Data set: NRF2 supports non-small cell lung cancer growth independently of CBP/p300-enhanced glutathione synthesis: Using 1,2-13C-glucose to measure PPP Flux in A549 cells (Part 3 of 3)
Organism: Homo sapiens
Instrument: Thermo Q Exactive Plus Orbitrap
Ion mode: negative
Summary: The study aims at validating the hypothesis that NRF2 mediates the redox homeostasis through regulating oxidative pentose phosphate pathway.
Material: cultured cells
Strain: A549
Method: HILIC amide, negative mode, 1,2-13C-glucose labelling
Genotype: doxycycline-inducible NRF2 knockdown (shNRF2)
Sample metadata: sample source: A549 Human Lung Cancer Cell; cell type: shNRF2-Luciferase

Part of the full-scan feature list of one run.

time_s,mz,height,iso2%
282,371.846,6.0e5,-
282,403.921,5.4e5,-
282,360.874,5.4e5,-
282,585.817,4.8e5,-
282,674.783,4.6e5,-
282,567.777,4.1e5,-
282,556.786,3.6e5,-
282,508.860,3.3e5,-
282,262.897,3.2e5,-
282,351.949,2.9e5,-
282,302.903,4.4e6,-
282,448.839,1.6e6,-
282,596.808,1.2e6,-
282,746.737,9.4e5,-
282,404.875,9.4e5,-
282,470.821,8.0e5,-
282,262.980,7.9e5,-
282,697.748,6.9e5,-
282,547.904,5.2e5,-
283,140.963,2.3e6,-
283,604.795,9.9e5,-
283,492.824,9.0e5,-
283,496.806,7.7e5,-
283,566.798,6.6e5,-
283,464.859,4.7e5,-
283,443.835,2.5e6,-
283,410.883,2.1e6,-
283,582.813,1.5e6,-
283,544.858,1.4e6,-
283,569.927,7.7e5,-
283,560.831,7.5e5,-
283,477.828,6.8e5,-
283,648.760,6.5e5,-
283,161.957,6.0e5,-
283,446.839,3.2e5,-
283,283.112,3.1e5,-
283,141.070,4.2e6,-
283,551.033,3.3e6,-
283,455.014,2.3e6,-
283,453.056,1.2e6,-
283,292.011,9.6e5,-
283,633.036,9.4e5,-
283,424.857,9.2e5,-
283,550.866,8.7e5,-
283,179.050,7.1e5,-
283,535.059,6.3e5,-
283,536.829,6.3e5,-
283,632.869,6.1e5,-
283,454.826,6.1e5,-
283,552.803,5.6e5,-
283,596.954,5.2e5,-
283,495.828,5.1e5,-
283,517.851,4.9e5,-
283,320.904,3.9e5,-
283,670.824,3.8e5,-
283,210.007,3.8e5,-
283,320.924,3.6e5,-
283,201.957,3.4e5,-
283,207.046,3.8e6,-
283,371.053,3.1e6,-
283,408.925,2.6e6,-
283,446.881,2.2e6,-
283,140.960,2.0e6,-
283,430.990,1.9e6,-
283,490.928,1.6e6,-
283,506.818,1.4e6,-
283,252.968,1.1e6,-
283,512.993,9.6e5,-
283,572.931,9.1e5,-
283,465.858,7.5e5,-
283,334.972,7.1e5,-
283,435.848,5.6e5,-
283,528.800,5.3e5,-
283,358.995,5.0e5,-
283,265.983,4.9e5,-
283,394.909,4.8e5,-
283,525.796,4.4e5,-
283,594.997,3.8e5,-
283,312.906,3.7e5,-
284,348.987,3.4e6,-
284,326.922,3.2e6,-
284,184.980,2.8e6,-
284,244.918,2.1e6,-
284,148.982,7.2e5,-
284,275.034,6.9e5,-
284,286.929,4.1e5,-
284,251.010,3.9e5,-
284,206.045,3.8e5,-
284,178.893,3.7e5,-
284,245.002,2.4e6,-
284,111.026,1.8e6,-
284,468.863,1.6e6,-
284,304.940,1.6e6,-
284,364.878,1.3e6,-
284,204.926,8.1e5,-
284,161.997,5.6e5,-
284,300.936,4.9e5,-
284,193.030,4.7e5,-
284,338.892,4.7e5,-
284,230.986,4.1e5,-
